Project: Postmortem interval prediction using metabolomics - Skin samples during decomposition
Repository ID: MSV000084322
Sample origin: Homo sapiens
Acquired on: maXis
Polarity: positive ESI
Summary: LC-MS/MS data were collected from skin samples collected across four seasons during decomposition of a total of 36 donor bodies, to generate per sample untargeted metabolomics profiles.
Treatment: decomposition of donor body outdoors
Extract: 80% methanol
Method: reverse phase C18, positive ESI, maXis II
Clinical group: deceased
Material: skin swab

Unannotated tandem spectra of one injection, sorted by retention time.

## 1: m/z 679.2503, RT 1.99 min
677.2160	6
380.0050	3
366.1319	15
365.1328	100
365.0275	5
339.1113	4
338.0970	9
338.0642	8
337.1125	28
337.0028	4

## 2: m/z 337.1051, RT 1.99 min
334.3840	28
316.1099	100
285.1661	67

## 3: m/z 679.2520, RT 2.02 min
366.1387	13
366.1110	9
365.1375	100
339.1070	4
338.1154	13
337.1060	52
337.0728	6
337.0363	5
213.0541	5
176.1009	6

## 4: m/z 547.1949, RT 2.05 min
544.3375	20
338.1115	48
338.0538	18
337.0925	100
321.0889	15
242.0405	18
239.0855	17
237.0676	16
233.0802	33
233.0496	18

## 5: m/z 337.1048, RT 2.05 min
337.1025	100
197.9586	2

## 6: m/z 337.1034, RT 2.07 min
331.2077	39
171.1087	100
169.0504	97

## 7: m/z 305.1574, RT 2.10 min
286.0735	23
282.0042	85
273.0866	12
237.9492	36
214.0571	77
205.1447	78
137.0598	100

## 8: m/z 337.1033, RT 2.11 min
337.0999	100
335.0842	5
299.1436	10
169.0456	10

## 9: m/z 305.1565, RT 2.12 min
242.0744	26
207.0998	29
201.1447	78
187.0661	65
163.0502	64
138.0332	46
137.0551	100

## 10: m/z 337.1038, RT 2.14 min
335.1856	87
334.8247	100

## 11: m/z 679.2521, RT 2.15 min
502.2540	7
367.1493	7
366.1360	33
365.1312	100
365.0599	8
338.1234	16
337.1438	10
337.0926	29
337.0093	9
243.1035	9

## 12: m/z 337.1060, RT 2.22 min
137.0244	100

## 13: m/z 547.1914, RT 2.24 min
435.1539	9
338.1156	9
337.1022	100
335.2018	10
301.0637	7
286.1556	10
261.1128	10
239.1626	8
233.0835	20
231.0760	9

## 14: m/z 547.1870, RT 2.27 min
365.1231	12
365.0930	11
338.0880	19
337.1074	100
263.1202	9
233.0973	24
233.0687	12
233.0417	11
197.0742	15
163.0785	10

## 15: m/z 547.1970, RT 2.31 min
517.1984	8
354.1714	15
343.1736	7
339.1094	10
338.1128	19
337.1884	11
337.1060	100
233.0863	24
209.0891	9
171.0894	10

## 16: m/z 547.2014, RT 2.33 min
544.9852	10
338.0835	13
337.1029	100
337.0520	10
275.0589	10
239.0817	13
233.0798	24
232.1484	10
201.0418	11
105.0333	11

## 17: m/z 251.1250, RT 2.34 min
235.0740	100
193.1005	84
173.1341	50

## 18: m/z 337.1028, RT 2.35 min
337.1000	100
335.2371	4
188.0864	6

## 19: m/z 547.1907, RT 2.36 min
338.1194	13
338.0692	8
337.1041	100
337.0690	28
233.0826	15
211.0830	8
207.1140	9
202.1015	9
163.0676	7
147.0697	11

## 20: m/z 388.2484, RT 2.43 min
388.2481	30
372.2320	21
371.2231	100
283.1663	8
239.1447	11
221.1345	11
177.1051	18
165.1260	8
133.0873	20
89.0658	15

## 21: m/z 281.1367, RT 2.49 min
279.2126	39
265.1325	60
263.1316	100
247.1240	54
213.1837	71
181.1321	46
137.0420	68
130.0419	61
99.0839	61

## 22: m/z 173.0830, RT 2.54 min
154.1261	100
126.1272	76
113.0621	44
105.0362	80

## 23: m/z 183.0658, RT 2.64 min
167.0757	38
165.1001	35
155.0744	100
154.9970	34
140.0422	45
136.0779	42
124.0501	50
123.0407	81
119.0785	44
95.0489	40

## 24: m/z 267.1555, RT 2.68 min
267.1538	100
265.1306	8
265.1100	8
249.1290	14
249.1058	18
249.0654	12
244.0591	8
209.1271	8
163.0938	7
105.0313	9

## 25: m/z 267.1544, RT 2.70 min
250.1212	50
249.1147	100
249.0764	29
232.1426	21
219.0948	23
208.0896	19
201.1131	28
196.0997	29
175.1076	23
133.0985	22

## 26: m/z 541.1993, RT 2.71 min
541.1918	100
523.1786	18
424.4920	19
383.1808	20
349.1189	17
338.1116	22
329.0357	19
311.0349	19
283.1388	17
235.0972	19

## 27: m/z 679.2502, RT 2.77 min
419.0949	5
368.1783	5
366.1389	21
366.0837	5
365.1386	100
338.0999	9
337.1065	43
333.1501	4
243.1016	5
237.1605	4

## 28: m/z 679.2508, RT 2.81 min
367.1675	6
367.1222	4
366.1490	18
365.1339	100
365.0624	7
339.1070	5
338.1026	11
337.1034	47
336.9819	5
249.1117	5

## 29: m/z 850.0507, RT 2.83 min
809.0085	32
808.0048	100
807.9201	17
523.9648	18
299.1361	19
298.1606	23
249.1051	20
225.9097	20
193.1039	19
170.0915	17

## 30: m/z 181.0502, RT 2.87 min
134.1373	61
121.0980	100
115.0404	76

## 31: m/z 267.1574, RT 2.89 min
267.1538	100
250.1294	5
249.1537	5
249.1139	23
223.1352	5
196.1268	5
181.0816	6
117.0878	5
112.0885	6
99.0435	5

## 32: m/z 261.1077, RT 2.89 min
245.1368	26
245.1180	30
245.0967	35
227.1618	100
209.1559	49
209.1313	53
207.1165	38
149.0607	26
125.0916	36
99.0415	44

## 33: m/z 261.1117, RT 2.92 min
245.1580	20
244.1349	20
227.1587	100
215.1095	35
191.1408	30
140.1197	19
132.0534	21
127.1060	33
113.0983	23
109.0966	19

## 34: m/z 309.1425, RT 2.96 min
309.1447	100
307.1636	6
291.0960	5
273.0014	5
259.0890	5
253.0593	5
248.1654	5
246.1452	4
220.0481	6
165.0992	12

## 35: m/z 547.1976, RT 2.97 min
338.1187	19
337.1070	85
319.1068	16
319.0696	15
286.1331	26
285.1299	100
267.1541	21
245.0697	21
233.0758	29
164.0904	17

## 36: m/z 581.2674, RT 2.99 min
579.2204	7
338.1042	15
337.1052	19
318.0723	6
317.0644	16
299.0448	6
268.1526	7
267.1533	100
261.0436	15
261.0217	9

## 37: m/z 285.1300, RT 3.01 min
283.2652	60
283.1553	100
267.1953	72
251.1683	76
243.2230	62
239.1616	53
221.0484	79
181.1485	97
177.1610	60
159.0287	85

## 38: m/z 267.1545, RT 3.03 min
251.1432	52
209.1200	100
189.1057	67
181.1263	55
181.0873	48
146.0988	59
131.0839	50
109.0657	47
107.0865	49
85.0319	72

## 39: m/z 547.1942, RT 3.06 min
401.0785	8
365.1158	11
339.1011	10
338.1015	12
337.1023	100
337.0497	14
320.9986	9
307.1612	12
287.0383	7
277.1239	7

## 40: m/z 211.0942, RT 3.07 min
211.0920	100
205.0085	3
178.0578	4
171.0236	3
160.0382	4
150.0572	4
149.0611	49
141.0594	5
106.0397	9
105.0314	19

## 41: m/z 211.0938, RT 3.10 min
211.0917	100
153.0877	2
150.0597	2
149.0621	14
149.0188	2
119.0827	3
109.0984	4
107.0769	2
105.0229	2
91.0589	2

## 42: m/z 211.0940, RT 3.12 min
211.0905	100
199.0890	18
175.1445	10
164.1095	12
151.1569	11
149.0593	79
133.1080	11
105.0328	35
98.9842	16
91.9001	11

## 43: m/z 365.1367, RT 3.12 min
353.1931	60
330.1413	60
325.0979	57
306.1245	55
301.0728	64
249.1664	55
243.0942	100
143.0675	57
137.0636	64
89.0626	82

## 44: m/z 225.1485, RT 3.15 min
225.1453	100
208.1376	20
207.1357	44
183.1662	21
138.1068	12
137.0959	26
111.1017	13
99.0460	14
85.0639	15
85.0325	11

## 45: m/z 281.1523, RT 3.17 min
262.1253	53
187.1049	80
164.0546	59
158.9973	64
147.0859	81
137.0980	49
133.0457	53
119.0851	64
107.0471	100
97.0423	44

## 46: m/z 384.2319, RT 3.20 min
382.2183	42
270.0865	28
195.0912	40
164.0985	38
162.1009	28
133.0921	100
117.0887	26
89.0593	96
89.0263	31
88.0298	29

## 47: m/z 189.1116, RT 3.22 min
189.1093	100
175.0418	12
173.1185	17
170.0912	13
163.1204	8
125.0924	30
108.0900	13

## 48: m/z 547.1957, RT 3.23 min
446.1964	6
338.1088	28
337.1031	100
335.1772	5
335.0002	5
235.0618	5
233.0762	11
204.0711	5
180.0935	7
149.0644	6

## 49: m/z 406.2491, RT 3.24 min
371.2242	19
368.0862	12
357.2393	21
223.1520	12
205.0928	11
177.1132	47
164.1151	12
133.0859	100
133.0567	24
89.0619	60

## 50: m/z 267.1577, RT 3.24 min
255.1272	66
254.1277	63
251.1528	66
247.0825	65
231.1388	82
208.1604	100
203.1071	76
179.1106	65
155.1071	79
151.1411	63

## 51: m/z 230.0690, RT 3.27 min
230.0709	53
225.0651	29
215.0214	100
212.0967	40
197.0095	38
179.0007	28
160.9948	32
150.0645	46
149.0589	38
105.0336	100

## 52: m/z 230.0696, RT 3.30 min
230.0699	35
225.0687	23
215.0196	53
212.0975	25
197.0093	36
181.0388	20
160.9918	20
150.0627	33
149.0572	18
105.0353	100

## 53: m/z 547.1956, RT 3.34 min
525.2744	2
417.0989	2
341.0839	3
339.1238	4
338.0983	17
338.0576	5
337.1044	100
263.0691	2
233.0793	20
182.0516	2

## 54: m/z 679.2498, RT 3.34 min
366.1410	21
365.1362	100
365.0870	20
338.1151	16
337.1031	39
284.1438	7
283.1737	6
113.1022	6
101.0537	6
83.0430	6

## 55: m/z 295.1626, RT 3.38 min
295.1650	100
293.1135	6
285.0600	4
278.1573	7
277.2177	5
277.1565	48
259.1479	7
234.1484	5
227.0342	4
121.0395	8

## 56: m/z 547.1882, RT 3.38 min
339.1067	5
338.1028	16
337.1057	100
337.0334	5
233.0808	12

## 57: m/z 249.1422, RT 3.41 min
249.1397	100
228.0437	7
215.0024	14
194.1273	11
189.1267	14
179.0017	14
155.1099	4
127.0750	11
98.9821	14

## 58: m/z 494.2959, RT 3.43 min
303.0249	15
265.1382	13
221.1410	30
219.1281	13
177.1097	19
163.0788	12
160.9903	14
157.0916	12
133.0862	100
89.0634	33

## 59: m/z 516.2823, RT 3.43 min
516.2836	5
212.1715	14
212.1458	6
211.1702	100
194.1600	6
193.1569	20
175.1391	4
135.1168	4
119.0836	5
109.1039	8

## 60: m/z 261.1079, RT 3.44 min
245.1157	55
244.1624	100
243.1667	71
225.1448	41
179.0022	71
139.0784	35
123.1103	23
99.0828	93
